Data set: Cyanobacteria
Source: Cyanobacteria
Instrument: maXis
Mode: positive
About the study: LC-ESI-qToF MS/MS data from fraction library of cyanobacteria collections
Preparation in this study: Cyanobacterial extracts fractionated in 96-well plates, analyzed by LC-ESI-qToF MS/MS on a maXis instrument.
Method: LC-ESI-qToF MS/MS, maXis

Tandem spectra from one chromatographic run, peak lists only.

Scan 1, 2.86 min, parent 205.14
{"masses": [75.32, 109.51, 111.08, 131.09, 143.09, 145.05, 162.98, 163.07, 167.06, 178.12, 179.12, 180.99, 186.12, 187.09, 196.05, 196.07, 204.90, 205.13], "heights": [6.91, 6.13, 6.39, 7.17, 7.30, 6.78, 14.73, 7.95, 6.39, 79.39, 10.17, 8.34, 6.65, 8.08, 7.17, 6.39, 6.39, 100.00]}

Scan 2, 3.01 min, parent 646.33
{"masses": [97.65, 113.48, 116.07, 124.04, 137.61, 218.16, 224.05, 226.04, 244.14, 276.17, 280.11, 282.10, 323.49, 628.30, 629.31, 630.30, 631.30, 646.31], "heights": [6.48, 6.59, 9.05, 16.20, 6.37, 6.48, 8.94, 10.95, 23.68, 6.26, 8.27, 8.72, 6.82, 100.00, 20.00, 26.25, 7.26, 12.62]}

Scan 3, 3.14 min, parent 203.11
{"masses": [107.05, 135.08, 135.12, 137.96, 143.08, 146.07, 155.00, 155.98, 162.97, 169.33, 170.08, 172.39, 174.06, 175.98, 178.99, 192.89, 203.05, 203.10], "heights": [4.15, 4.15, 4.91, 4.15, 4.06, 3.98, 3.89, 4.15, 13.89, 3.89, 4.83, 4.49, 5.50, 4.06, 4.57, 3.98, 4.06, 100.00]}

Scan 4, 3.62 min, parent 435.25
{"masses": [127.06, 209.08, 219.10, 233.10, 235.09, 248.14, 261.11, 263.16, 301.14, 302.14, 303.15, 329.17, 387.18, 399.21, 401.22, 403.20, 433.22, 435.23], "heights": [11.71, 21.34, 12.34, 12.55, 44.36, 14.01, 17.58, 12.13, 21.75, 15.89, 20.72, 18.82, 12.13, 12.98, 14.01, 11.71, 13.18, 100.00]}

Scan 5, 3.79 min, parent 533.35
{"masses": [192.10, 222.05, 225.00, 269.96, 318.14, 371.18, 375.20, 376.27, 383.22, 407.88, 485.85, 489.02, 517.21, 531.15, 533.26, 533.33, 533.50, 533.54], "heights": [7.57, 7.57, 9.26, 7.91, 7.24, 8.42, 9.43, 8.75, 8.25, 7.41, 7.75, 7.57, 8.08, 8.08, 7.41, 100.00, 7.41, 7.57]}

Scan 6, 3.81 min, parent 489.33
{"masses": [156.05, 160.11, 174.03, 188.95, 189.05, 207.04, 211.15, 241.19, 277.11, 288.92, 301.15, 303.59, 313.14, 331.93, 411.19, 474.92, 489.13, 489.30], "heights": [8.23, 7.34, 7.18, 7.93, 8.08, 7.18, 7.48, 6.74, 8.53, 10.63, 7.18, 8.69, 7.04, 7.04, 7.93, 10.33, 10.03, 100.00]}

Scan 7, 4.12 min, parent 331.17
{"masses": [107.05, 175.15, 186.90, 207.14, 213.15, 219.14, 227.16, 230.09, 237.00, 257.15, 262.94, 273.15, 273.95, 293.53, 295.56, 315.20, 329.07, 331.15], "heights": [6.11, 6.11, 6.25, 6.54, 7.39, 47.88, 7.67, 6.82, 6.39, 6.68, 7.10, 6.39, 7.10, 6.68, 7.10, 7.67, 8.52, 100.00]}

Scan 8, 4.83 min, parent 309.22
{"masses": [83.74, 125.10, 133.99, 135.07, 149.09, 151.02, 166.10, 181.09, 195.10, 207.10, 221.12, 238.14, 264.20, 266.21, 291.20, 292.19, 307.16, 309.20], "heights": [5.85, 7.90, 5.34, 5.44, 60.25, 5.44, 9.55, 5.55, 17.04, 34.30, 5.75, 5.75, 6.47, 6.16, 18.07, 5.44, 6.77, 100.00]}

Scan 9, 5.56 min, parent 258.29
{"masses": [103.98, 134.05, 135.17, 162.16, 164.12, 176.56, 178.08, 183.59, 197.08, 197.12, 198.98, 212.06, 235.49, 239.08, 239.21, 243.16, 256.26, 258.28], "heights": [7.81, 5.83, 6.76, 5.83, 6.88, 6.62, 9.01, 8.74, 5.69, 5.69, 6.62, 7.15, 5.43, 5.30, 5.69, 6.09, 8.87, 100.00]}

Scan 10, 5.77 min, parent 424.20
{"masses": [90.74, 159.08, 163.15, 172.12, 182.08, 189.17, 208.10, 214.93, 253.18, 309.39, 343.76, 347.10, 349.00, 356.21, 367.22, 368.23, 392.63, 421.23], "heights": [9.76, 7.02, 6.51, 7.02, 9.93, 7.53, 7.70, 6.51, 7.02, 8.91, 8.22, 8.39, 7.70, 8.91, 100.00, 10.78, 7.88, 6.68]}

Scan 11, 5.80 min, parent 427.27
{"masses": [107.97, 109.06, 124.12, 161.14, 162.13, 174.14, 179.07, 181.02, 183.14, 187.16, 189.16, 201.17, 231.20, 237.04, 367.22, 368.23, 369.23, 427.25], "heights": [2.19, 3.58, 2.10, 2.27, 2.02, 2.23, 4.21, 2.10, 2.06, 2.06, 2.15, 2.23, 2.48, 1.98, 100.00, 30.35, 6.69, 55.76]}

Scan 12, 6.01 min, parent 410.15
{"masses": [102.07, 124.55, 140.05, 158.05, 163.11, 221.55, 222.11, 261.15, 262.46, 263.17, 269.10, 330.21, 368.41, 371.16, 377.03, 387.24, 395.24, 410.13], "heights": [9.41, 7.50, 6.76, 10.44, 6.76, 7.50, 6.62, 7.35, 7.50, 7.06, 6.91, 26.61, 6.62, 20.59, 7.06, 7.06, 6.62, 100.00]}

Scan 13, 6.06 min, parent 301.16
{"masses": [59.11, 113.59, 114.44, 120.12, 162.07, 189.03, 189.09, 190.92, 205.00, 218.91, 220.94, 225.62, 242.80, 245.08, 265.58, 268.65, 295.13, 301.14], "heights": [7.15, 6.99, 10.49, 6.99, 7.31, 7.31, 7.79, 8.11, 7.95, 7.47, 7.31, 9.06, 8.26, 17.33, 8.75, 9.22, 7.63, 100.00]}

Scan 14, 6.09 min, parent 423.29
{"masses": [126.03, 134.07, 139.88, 193.08, 211.10, 220.94, 227.21, 229.98, 234.03, 236.18, 288.92, 365.15, 371.50, 377.85, 403.27, 421.20, 421.25, 423.27], "heights": [8.06, 7.90, 7.42, 7.42, 10.97, 7.58, 7.90, 9.68, 7.74, 7.90, 15.32, 8.39, 7.42, 7.42, 7.90, 7.58, 7.58, 100.00]}

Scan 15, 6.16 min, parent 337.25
{"masses": [132.80, 147.95, 149.09, 150.10, 151.07, 167.11, 194.13, 212.13, 220.21, 223.14, 229.08, 235.13, 249.15, 299.16, 319.23, 320.23, 335.22, 337.24], "heights": [10.39, 10.21, 65.28, 10.02, 11.32, 11.69, 40.82, 11.69, 10.21, 12.61, 13.92, 25.78, 17.25, 12.06, 43.60, 13.73, 15.03, 100.00]}

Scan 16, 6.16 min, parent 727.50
{"masses": [109.02, 174.94, 183.10, 189.09, 214.12, 234.09, 267.10, 279.18, 295.13, 323.06, 409.96, 464.89, 560.84, 636.80, 727.24, 727.46, 727.58, 727.62], "heights": [4.01, 4.10, 4.35, 3.57, 4.35, 4.53, 4.35, 4.88, 3.83, 3.66, 5.66, 3.83, 3.74, 3.74, 3.66, 100.00, 4.97, 3.66]}

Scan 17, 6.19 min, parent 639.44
{"masses": [159.97, 171.06, 257.13, 258.12, 301.15, 301.90, 302.15, 363.25, 364.22, 380.03, 383.21, 454.91, 485.17, 506.87, 597.58, 606.89, 636.97, 639.41], "heights": [5.38, 4.50, 4.31, 4.01, 4.50, 4.40, 4.70, 5.97, 4.21, 4.50, 4.31, 4.21, 4.11, 4.70, 4.50, 5.18, 4.31, 100.00]}

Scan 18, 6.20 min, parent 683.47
{"masses": [149.52, 155.08, 166.06, 167.11, 184.12, 236.14, 259.11, 271.16, 287.15, 301.14, 340.83, 342.21, 383.19, 408.85, 574.14, 592.12, 659.01, 683.43], "heights": [2.31, 3.11, 2.26, 2.26, 2.36, 2.61, 2.41, 2.36, 2.86, 2.31, 2.41, 3.21, 2.36, 2.31, 2.31, 2.81, 2.46, 100.00]}

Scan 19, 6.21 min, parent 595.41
{"masses": [183.09, 199.09, 226.96, 232.09, 242.07, 306.19, 306.95, 311.39, 315.15, 455.14, 462.25, 468.98, 509.27, 533.10, 592.36, 595.29, 595.38, 595.64], "heights": [4.81, 4.93, 5.87, 4.69, 5.28, 5.98, 6.10, 5.75, 4.69, 5.05, 5.16, 5.98, 13.85, 5.63, 4.93, 4.81, 100.00, 5.52]}

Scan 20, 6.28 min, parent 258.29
{"masses": [95.06, 100.65, 109.10, 118.65, 149.80, 178.99, 188.98, 189.17, 195.08, 201.08, 207.17, 224.20, 230.66, 235.09, 236.08, 256.26, 256.30, 258.28], "heights": [8.10, 8.72, 7.63, 8.10, 7.48, 13.24, 8.88, 7.32, 10.59, 6.85, 7.17, 8.41, 7.79, 8.41, 7.79, 15.73, 13.71, 100.00]}

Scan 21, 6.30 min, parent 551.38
{"masses": [169.10, 173.10, 186.09, 199.10, 218.08, 287.15, 425.22, 426.92, 448.86, 465.25, 470.99, 481.75, 491.50, 512.38, 538.51, 548.40, 549.42, 551.35], "heights": [1.91, 1.85, 1.69, 1.72, 1.85, 2.14, 1.59, 1.59, 1.88, 1.62, 1.79, 1.69, 2.27, 1.75, 1.82, 1.62, 2.08, 100.00]}

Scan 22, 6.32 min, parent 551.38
{"masses": [135.05, 171.07, 188.10, 199.09, 200.11, 214.11, 229.08, 243.09, 247.88, 275.12, 297.07, 361.61, 390.97, 425.22, 465.25, 526.45, 549.82, 551.35], "heights": [2.51, 2.81, 2.81, 4.74, 2.63, 2.92, 2.69, 2.63, 2.87, 2.51, 3.80, 2.75, 2.63, 2.81, 2.57, 4.15, 3.10, 100.00]}

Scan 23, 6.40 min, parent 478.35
{"masses": [155.10, 242.94, 248.28, 277.04, 296.63, 297.11, 297.93, 335.20, 343.13, 380.98, 392.16, 401.86, 407.88, 434.26, 441.27, 449.29, 478.32, 478.41], "heights": [5.76, 6.09, 8.24, 6.09, 7.75, 6.26, 5.93, 7.42, 6.59, 9.72, 6.92, 6.43, 7.75, 20.92, 7.42, 8.24, 100.00, 8.57]}

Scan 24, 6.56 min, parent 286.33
{"masses": [109.11, 121.10, 131.92, 193.19, 208.09, 213.16, 220.54, 220.93, 227.91, 252.58, 268.30, 269.23, 270.14, 271.40, 284.14, 284.29, 284.33, 286.31], "heights": [5.32, 4.98, 5.32, 5.43, 5.43, 4.98, 5.43, 8.97, 5.09, 5.65, 5.54, 6.31, 5.65, 5.54, 6.42, 26.90, 12.29, 100.00]}

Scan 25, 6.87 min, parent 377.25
{"masses": [107.09, 133.09, 157.08, 174.07, 194.13, 219.38, 223.13, 249.16, 267.19, 279.16, 310.92, 313.18, 339.24, 346.23, 368.12, 375.19, 375.25, 377.23], "heights": [7.62, 7.04, 7.04, 8.91, 12.79, 7.04, 20.12, 8.04, 11.78, 22.56, 7.33, 8.19, 7.47, 7.62, 7.18, 9.77, 25.85, 100.00]}

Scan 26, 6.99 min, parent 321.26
{"masses": [101.31, 177.16, 185.93, 211.92, 223.16, 228.64, 229.05, 272.16, 283.26, 285.25, 287.12, 290.63, 319.15, 321.17, 321.24], "heights": [8.55, 7.62, 6.69, 7.62, 8.18, 7.81, 8.55, 7.43, 7.25, 7.25, 7.43, 8.92, 9.30, 6.88, 100.00]}

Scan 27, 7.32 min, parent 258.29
{"masses": [96.86, 119.06, 159.90, 168.05, 178.99, 181.09, 188.02, 201.85, 207.18, 212.00, 216.97, 219.11, 224.20, 239.11, 253.91, 255.79, 256.26, 258.28], "heights": [6.39, 7.25, 6.39, 8.81, 6.05, 7.25, 7.43, 6.05, 6.56, 6.91, 6.22, 7.95, 5.18, 6.22, 6.56, 7.60, 11.74, 100.00]}

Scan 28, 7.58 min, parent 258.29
{"masses": [48.76, 92.07, 100.08, 109.10, 109.38, 112.08, 137.14, 138.86, 147.12, 157.09, 184.03, 189.16, 207.17, 211.54, 235.48, 250.66, 256.26, 258.28], "heights": [10.85, 9.77, 8.32, 7.96, 9.58, 8.86, 9.41, 7.96, 8.68, 8.86, 8.32, 8.68, 9.41, 9.22, 9.41, 9.77, 67.09, 100.00]}

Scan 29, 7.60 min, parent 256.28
{"masses": [45.89, 63.56, 71.42, 93.02, 118.12, 123.22, 148.08, 148.22, 149.09, 190.17, 197.02, 214.92, 215.03, 219.09, 227.15, 232.93, 240.26, 256.26], "heights": [3.15, 3.97, 2.84, 2.65, 2.33, 2.84, 2.46, 2.58, 3.72, 2.90, 2.46, 3.09, 2.33, 3.28, 2.40, 3.03, 2.46, 100.00]}

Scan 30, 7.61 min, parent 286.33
{"masses": [79.73, 147.14, 161.04, 165.13, 168.15, 176.23, 183.42, 210.03, 212.81, 216.13, 220.61, 225.09, 257.08, 268.31, 284.30, 286.13, 286.31, 286.36], "heights": [6.68, 6.68, 7.02, 6.85, 7.53, 7.02, 9.42, 9.25, 8.91, 7.53, 8.91, 6.51, 8.05, 6.85, 7.53, 6.51, 100.00, 11.30]}
